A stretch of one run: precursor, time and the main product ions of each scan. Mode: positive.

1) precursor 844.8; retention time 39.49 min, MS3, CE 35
314.2/288
331.2/130
332.1/153
429.3/225
486.4/116
495.1/185
499.4/614
500.0/126
503.6/124
526.4/135
529.1/228
531.3/391
546.5/116
563.4/117
574.2/176
592.3/507
593.2/215
594.8/132
663.5/174
673.5/415
691.5/724
697.0/187
708.1/221
713.9/321
722.4/172
723.1/235
744.7/112
781.5/126
801.2/198
819.2/113
823.5/517
824.6/262
829.6/255
835.5/417
836.3/999
838.0/181

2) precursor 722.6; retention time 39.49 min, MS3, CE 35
207.1/41
236.0/265
263.8/131
267.5/80
303.1/115
344.3/206
348.3/127
349.0/90
372.8/185
400.9/80
419.2/141
424.4/137
430.1/162
447.5/137
452.4/79
469.6/79
482.3/457
490.9/191
493.2/101
499.4/909
500.0/869
519.5/161
530.2/200
546.4/999
549.0/278
605.7/699
658.5/96
667.7/508
679.0/67
684.7/172
699.9/76
702.0/446
708.0/213
714.1/147

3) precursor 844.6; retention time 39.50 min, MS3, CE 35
337.1/120
452.1/155
462.2/170
478.9/109
491.3/115
493.4/130
499.5/238
516.6/158
523.4/144
526.3/135
540.5/181
542.5/110
546.5/301
549.1/320
564.8/138
566.7/114
592.5/255
593.5/194
597.0/247
606.1/162
663.7/153
673.5/447
679.6/152
691.3/180
713.7/178
723.0/999
726.6/133
744.3/122
758.5/136
781.6/121
787.1/102
801.5/130
823.7/467
829.6/484
835.6/850
836.3/160

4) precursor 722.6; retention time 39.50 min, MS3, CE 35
185.6/60
235.1/100
305.3/72
315.2/43
323.2/22
348.2/67
390.4/75
421.3/78
442.2/59
447.5/105
452.4/110
469.1/329
491.0/700
499.7/999
539.2/68
541.1/134
546.4/239
548.8/422
583.6/93
676.7/75
707.5/186
714.3/589

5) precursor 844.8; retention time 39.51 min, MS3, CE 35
332.2/142
441.3/159
450.3/230
451.3/190
491.2/126
499.6/92
502.7/84
526.2/148
528.7/329
564.8/136
592.3/323
645.5/197
663.1/159
673.7/90
679.7/118
689.5/164
691.5/538
693.5/105
713.9/221
722.4/423
762.2/281
786.7/108
789.3/137
792.5/164
795.7/93
805.4/110
821.7/157
823.5/377
824.6/319
827.2/192
828.6/128
829.9/425
830.6/150
835.8/999
836.6/692
837.2/159

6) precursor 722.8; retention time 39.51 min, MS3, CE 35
213.3/24
303.3/120
315.2/81
332.2/61
348.3/55
394.0/218
417.3/33
421.9/254
433.9/81
441.8/127
447.3/31
452.4/36
469.4/129
476.8/110
486.3/39
490.4/213
491.2/518
499.5/999
500.1/159
528.5/25
546.2/99
547.3/142
549.0/299
605.4/208
653.5/34
658.4/90
694.6/112
707.9/39
713.8/653

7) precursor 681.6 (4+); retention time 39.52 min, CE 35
490.9/57
499.4/134
500.1/114
510.6/79
519.5/85
549.1/153
557.9/43
563.7/106
566.4/173
567.5/52
605.6/135
632.4/61
641.1/49
669.9/41
673.0/82
722.5/270
723.2/254
796.0/145
796.9/123
835.6/43
844.8/999
845.8/257
901.6/43
1019.7/73
1036.7/86
1909.5/88
1932.4/55
1946.5/64
1972.8/255
1973.4/192
1975.3/61
1978.6/40
1980.8/72
1989.8/61
1995.1/60
1995.7/67

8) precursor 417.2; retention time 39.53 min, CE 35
154.9/15
263.2/140
274.1/51
302.1/999
399.3/25

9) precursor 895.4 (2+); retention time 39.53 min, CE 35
564.3/442
677.3/185
733.6/230
739.5/140
777.2/148
778.4/504
779.0/172
795.4/914
796.4/188
806.3/789
822.9/907
837.6/227
846.1/211
851.3/144
862.4/163
872.8/177
875.3/400
876.4/172
877.5/208
880.7/174
941.7/171
960.8/141
977.1/196
984.6/664
993.3/198
1012.2/174
1020.9/201
1055.8/213
1067.3/163
1113.3/425
1154.2/234
1226.6/999
1230.0/154
1233.0/160
1234.0/164
1643.8/145

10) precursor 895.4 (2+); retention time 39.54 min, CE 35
466.2/202
564.2/396
579.1/64
677.2/74
708.4/210
733.5/101
751.6/70
764.3/54
773.0/50
777.3/116
778.6/67
795.4/746
806.3/420
813.4/86
814.0/51
818.6/85
822.7/332
823.3/73
824.1/54
837.6/77
851.6/57
861.3/49
875.2/362
878.0/104
879.5/125
880.5/92
984.5/599
1021.0/55
1113.5/226
1208.7/74
1226.6/999
1227.5/100
1234.1/53
1625.9/55
1643.3/67
1644.0/111

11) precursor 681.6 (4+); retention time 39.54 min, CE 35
461.7/54
499.5/225
510.3/71
519.0/74
548.8/148
557.8/76
563.6/150
566.4/153
567.4/63
605.4/83
606.2/92
640.9/66
673.2/103
707.9/54
713.7/65
722.5/379
723.3/232
796.1/151
796.9/77
835.9/70
844.7/999
845.6/146
850.9/56
902.1/79
1019.6/81
1036.7/62
1912.4/161
1945.0/94
1964.3/100
1966.3/64
1973.9/89
1978.0/84
1980.4/148
1982.8/56
1983.5/413
1995.9/659

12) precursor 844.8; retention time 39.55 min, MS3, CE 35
323.1/104
349.2/108
390.5/88
401.3/105
407.9/249
434.5/85
440.1/143
457.3/99
469.8/137
490.2/89
499.5/578
525.0/104
526.6/211
546.5/287
565.2/148
574.5/112
575.4/188
592.2/215
606.7/118
640.4/231
663.7/290
673.5/294
691.4/903
692.5/119
714.0/125
722.6/135
726.5/279
749.5/249
756.5/98
770.7/125
796.1/218
821.0/126
823.6/340
826.9/119
835.7/999
836.8/503

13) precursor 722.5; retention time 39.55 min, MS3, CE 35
235.1/240
303.8/126
315.4/207
348.2/438
355.2/54
396.2/90
419.4/135
429.3/46
434.2/67
450.9/111
452.4/52
469.6/224
478.4/224
482.9/150
484.3/97
490.7/559
491.4/241
499.7/767
511.5/95
516.4/30
522.3/44
530.4/25
546.3/119
657.6/93
675.8/304
714.0/999

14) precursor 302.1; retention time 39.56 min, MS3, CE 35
120.0/304
126.9/34
155.0/245
218.1/27
233.1/31
245.1/79
256.2/175
274.0/999
284.2/43

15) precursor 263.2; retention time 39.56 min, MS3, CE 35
115.9/999
120.0/190
187.9/15
245.8/130

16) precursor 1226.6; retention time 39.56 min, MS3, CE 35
437.2/92
720.3/102
748.4/92
751.5/251
820.7/245
838.5/129
839.8/197
897.6/354
963.5/45
965.0/78
984.2/239
1062.8/353
1063.7/826
1080.5/999
1208.0/87
1209.0/748

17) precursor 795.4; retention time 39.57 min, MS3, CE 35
273.7/83
296.2/122
324.1/282
326.2/29
342.4/71
502.1/165
535.6/100
568.4/39
577.4/57
645.3/141
648.4/125
666.4/164
690.6/84
752.3/44
776.5/125
777.5/999

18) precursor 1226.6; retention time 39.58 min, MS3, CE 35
437.3/31
625.4/48
653.4/76
661.4/64
669.8/60
721.3/104
733.4/76
748.6/83
751.3/88
766.5/346
800.5/100
803.6/52
820.5/70
834.5/65
838.4/270
845.6/120
863.4/82
864.5/78
880.5/48
897.5/727
911.8/74
933.6/109
946.9/49
963.7/80
975.5/147
981.5/163
984.6/590
1044.2/115
1045.5/25
1062.1/156
1062.7/208
1063.7/215
1080.5/999
1190.5/143
1208.4/247
1209.6/163

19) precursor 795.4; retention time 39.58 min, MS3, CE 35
221.1/51
284.4/27
307.2/66
324.2/79
367.6/130
384.6/20
392.1/35
395.3/63
411.2/63
418.4/24
439.4/30
454.3/59
464.2/71
466.5/98
484.4/22
491.1/109
508.6/57
520.9/22
553.3/116
565.4/121
568.4/82
592.6/89
637.4/228
645.4/25
646.4/48
664.1/24
666.4/143
682.4/68
696.2/45
706.5/29
746.6/120
750.1/71
759.8/237
760.6/95
767.8/75
777.5/999

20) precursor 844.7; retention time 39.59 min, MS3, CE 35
309.2/158
347.8/155
355.2/126
424.4/170
431.3/284
469.4/662
491.3/181
499.5/999
501.6/142
511.6/333
528.1/431
529.6/119
546.6/342
564.6/539
592.3/251
605.7/136
615.3/171
618.1/156
646.3/390
663.6/350
679.6/298
689.9/164
691.7/476
722.3/268
781.2/106
796.7/107
801.5/300
805.6/354
815.8/295
821.0/397
823.5/187
824.2/563
824.9/173
826.7/445
830.0/288
836.3/650

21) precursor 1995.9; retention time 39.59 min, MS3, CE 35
1663.1/15
1840.5/17
1850.8/53
1858.4/18
1862.5/82
1881.7/49
1891.5/93
1894.1/34
1904.4/24
1910.9/71
1912.2/19
1918.7/68
1923.8/82
1927.2/38
1928.8/42
1934.6/184
1936.7/38
1937.5/39
1939.8/58
1941.6/17
1953.0/271
1958.6/22
1962.3/38
1965.0/29
1966.2/193
1968.2/19
1972.5/49
1976.6/290
1977.2/60
1979.2/23
1980.7/150
1982.3/106
1988.5/97
1992.0/56
1994.2/999
1995.9/114

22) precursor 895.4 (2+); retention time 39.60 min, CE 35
466.3/179
564.1/274
759.3/134
760.0/143
777.3/258
795.4/595
796.4/347
806.3/284
813.5/326
822.2/185
822.9/247
846.3/180
851.3/257
873.5/294
875.3/149
876.6/183
877.5/214
879.7/144
880.7/188
882.7/158
884.0/156
969.6/146
972.6/140
977.6/141
984.6/701
1004.5/154
1015.5/145
1025.9/230
1044.7/326
1066.1/146
1071.6/154
1113.6/244
1208.8/147
1226.5/999
1233.6/140
1643.6/186

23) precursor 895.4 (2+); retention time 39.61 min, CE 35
437.4/61
438.4/64
466.4/239
536.3/62
564.2/312
579.3/139
677.3/77
708.4/162
733.4/127
751.5/87
764.7/68
777.3/123
795.4/601
796.3/58
797.6/78
800.1/64
804.8/58
806.3/333
813.4/148
822.2/105
823.2/135
838.0/70
856.8/73
875.3/383
877.8/139
879.6/134
880.6/107
973.1/73
984.5/471
985.6/56
1113.7/276
1226.6/999
1227.6/105
1329.4/101
1643.7/177
1783.7/109

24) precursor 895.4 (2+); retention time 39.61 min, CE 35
466.3/248
551.5/107
564.2/517
579.4/131
652.6/107
677.3/141
708.4/234
733.5/209
751.7/162
765.0/98
777.3/188
795.5/999
796.5/432
797.5/130
806.3/641
807.3/249
813.6/272
822.2/91
823.0/126
863.5/105
875.4/432
876.4/214
877.8/125
879.6/101
880.5/254
881.5/112
984.5/747
985.4/515
1095.4/131
1113.6/240
1208.8/84
1226.6/894
1227.6/918
1329.5/85
1643.6/201
1644.6/348

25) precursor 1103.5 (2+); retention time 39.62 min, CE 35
744.3/48
815.3/118
816.5/47
833.4/298
834.4/47
895.5/55
918.4/45
952.4/175
953.5/70
1002.0/95
1010.8/999
1035.4/183
1044.3/271
1046.5/58
1076.7/51
1085.8/163
1086.7/54
1153.5/65
1162.7/130
1163.7/65
1254.5/127
1373.6/637
1374.7/237
1486.7/59
1688.7/98
1878.5/64
1902.1/86
1903.9/77
1950.2/363
1951.8/115
1960.3/103
1970.0/154
1979.9/54
1982.7/135
1993.4/69
1994.1/64

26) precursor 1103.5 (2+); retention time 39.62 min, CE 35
833.5/350
952.5/109
957.6/92
1001.6/101
1010.6/924
1035.1/224
1044.0/220
1076.8/85
1085.8/359
1162.6/192
1181.0/139
1254.7/245
1373.7/999
1486.7/220
1688.5/87
1840.8/93
1926.2/120
1929.6/115
1930.2/761
1935.2/233
1938.5/104
1939.5/635
1945.2/150
1947.0/86
1951.3/228
1957.5/147
1963.6/166
1970.3/971
1973.2/344
1973.9/98
1977.8/390
1978.7/179
1979.4/185
1987.2/99
1988.9/99
1995.1/138

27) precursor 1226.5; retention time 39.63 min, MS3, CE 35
637.3/150
653.4/734
897.4/322
913.4/124
1062.7/626
1080.6/999

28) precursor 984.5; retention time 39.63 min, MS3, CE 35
323.9/62
585.8/18
677.1/51
703.4/76
739.6/55
803.4/275
820.6/269
821.3/248
838.6/999
897.3/68
967.9/195

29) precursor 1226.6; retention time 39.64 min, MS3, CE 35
404.5/38
544.3/20
652.5/15
653.2/35
654.4/18
655.5/79
766.5/54
800.3/56
830.7/72
850.4/27
856.1/42
863.1/28
876.2/120
879.2/41
879.8/31
880.8/17
897.5/558
914.1/28
931.7/29
933.2/76
946.6/19
963.7/66
966.7/63
981.7/115
984.5/708
1017.6/75
1034.8/68
1044.7/14
1045.5/15
1052.4/24
1062.6/236
1063.6/70
1080.4/999
1123.3/20
1208.4/157
1209.4/346

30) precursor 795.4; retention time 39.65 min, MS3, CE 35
227.2/14
296.7/19
346.0/59
410.0/98
435.4/92
436.3/40
472.1/18
473.2/39
484.0/79
488.2/42
490.7/28
508.3/90
535.2/20
553.6/60
565.4/42
568.2/46
575.2/13
583.5/31
619.6/69
629.1/63
637.3/339
644.8/12
655.3/192
664.2/29
668.5/15
682.6/32
690.5/190
692.4/93
696.3/40
704.6/58
724.2/64
749.3/11
759.4/146
760.2/80
777.4/999
778.3/85

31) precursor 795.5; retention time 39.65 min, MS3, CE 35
298.3/22
300.3/23
324.0/12
342.1/13
409.3/14
417.9/42
466.4/74
491.3/21
500.6/36
508.2/21
524.2/51
536.0/28
547.1/25
565.3/23
568.4/88
579.1/24
611.8/24
618.1/37
620.4/20
637.3/159
645.9/59
648.1/57
662.2/20
664.3/56
664.9/39
682.5/17
687.1/77
689.6/15
690.5/126
706.5/18
708.3/49
716.5/15
747.4/12
759.9/94
767.3/32
777.4/999

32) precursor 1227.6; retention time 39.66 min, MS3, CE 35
325.6/65
437.2/216
524.2/81
551.4/69
704.4/468
721.4/301
748.4/121
751.8/63
767.5/314
768.6/63
779.6/217
821.6/260
822.3/98
863.8/134
865.7/126
881.4/59
894.6/220
897.7/999
898.7/418
938.2/264
946.5/378
976.4/136
981.4/412
982.5/360
985.5/869
1017.7/63
1026.7/156
1035.5/105
1045.9/92
1063.3/810
1064.4/455
1080.5/109
1081.6/568
1191.6/97
1209.1/85
1209.9/202

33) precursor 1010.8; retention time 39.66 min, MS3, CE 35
422.1/380
463.5/120
470.1/145
480.7/252
498.0/84
517.7/189
534.5/101
565.5/155
601.5/67
603.5/86
629.3/53
647.3/991
677.4/83
744.4/96
753.0/82
790.4/92
793.7/226
827.6/475
833.6/102
852.5/248
854.1/80
858.6/132
867.4/446
877.5/95
892.6/376
938.3/43
941.8/98
943.8/72
946.1/459
952.4/999
953.6/557
962.2/381
990.5/202
992.6/726
993.3/264

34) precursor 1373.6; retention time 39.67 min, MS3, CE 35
478.1/189
481.2/162
565.5/153
662.3/274
675.4/138
790.8/97
814.6/129
879.0/231
896.8/267
942.6/384
952.4/670
1007.6/174
1008.7/223
1043.8/117
1126.7/93
1136.7/69
1153.7/319
1162.1/80
1163.0/999
1171.8/195
1192.9/223
1201.6/374
1218.6/172
1226.9/195
1236.6/264
1254.9/513
1267.9/971
1311.9/190
1325.2/124
1328.5/198
1330.0/99
1337.9/456
1343.2/320
1356.1/623
1356.9/337

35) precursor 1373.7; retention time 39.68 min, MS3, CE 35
533.5/104
551.2/311
582.8/203
600.8/73
733.1/466
760.0/271
808.5/196
827.7/81
833.4/553
867.8/446
934.5/89
942.2/626
952.7/830
980.6/190
1007.2/228
1127.0/240
1144.5/955
1153.7/170
1162.3/999
1192.6/384
1210.7/267
1218.6/762
1236.6/493
1254.6/587
1258.8/346
1277.1/299
1325.9/426
1337.8/212
1355.7/540

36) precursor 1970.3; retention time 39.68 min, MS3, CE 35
1729.1/23
1745.9/32
1756.1/43
1801.9/24
1827.7/86
1853.5/160
1855.0/147
1880.0/106
1883.5/57
1884.8/769
1886.7/107
1894.5/36
1895.9/96
1897.6/80
1900.9/17
1908.2/23
1916.7/36
1919.7/86
1922.7/33
1925.8/66
1929.0/334
1933.1/999
1935.3/962
1939.2/59
1941.4/61
1943.3/48
1948.1/16
1951.6/19
1955.8/89
1956.5/61
1961.8/196
1963.9/120
1965.4/27
1966.5/97
1967.6/103
1968.3/472

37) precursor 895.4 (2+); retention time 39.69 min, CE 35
739.7/297
796.6/301
802.3/288
813.5/300
831.2/304
835.1/315
838.9/321
853.2/294
854.0/571
857.4/334
868.5/504
869.3/719
873.4/371
882.5/400
883.3/407
947.9/318
973.3/531
976.5/332
983.4/342
986.4/506
1004.9/343
1017.0/280
1019.0/474
1020.6/339
1024.5/461
1026.0/855
1027.4/280
1035.6/284
1040.3/278
1044.7/491
1047.4/999
1048.3/543
1051.9/376
1092.5/368
1233.5/715
1747.3/478

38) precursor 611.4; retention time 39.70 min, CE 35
298.1/19
395.3/17
397.2/133
468.2/55
478.4/107
496.3/999

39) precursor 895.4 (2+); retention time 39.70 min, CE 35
438.3/73
466.3/232
551.6/55
564.2/334
579.2/69
708.4/101
733.5/92
764.4/80
777.5/169
795.4/701
796.3/66
806.3/336
813.4/123
814.0/58
821.6/103
837.4/89
838.9/52
846.5/53
857.6/80
875.4/303
877.3/84
878.1/84
879.6/62
880.4/56
945.5/84
973.1/61
982.7/52
984.5/427
1095.6/70
1113.5/223
1208.5/74
1226.6/999
1227.7/118
1329.5/133
1643.6/235
1644.7/85

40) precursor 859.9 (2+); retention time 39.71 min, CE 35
633.5/155
637.3/112
674.5/161
686.6/112
752.0/156
784.5/223
793.6/144
801.9/122
802.6/135
811.3/199
826.0/262
828.8/204
830.6/156
833.0/139
841.5/999
842.5/195
843.6/178
844.6/151
894.0/110
908.5/112
911.9/169
921.4/126
927.1/158
949.0/189
954.4/152
960.2/158
979.0/296
979.8/160
998.5/178
1023.7/148
1030.7/131
1040.7/121
1073.5/166
1088.6/135
1129.6/127
1230.8/198

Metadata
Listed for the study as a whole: food metagenome, blank sample
MS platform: LTQ-FT (Thermo Fisher Scientific)
This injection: food: Pork hum; organism: food metagenome
Dataset: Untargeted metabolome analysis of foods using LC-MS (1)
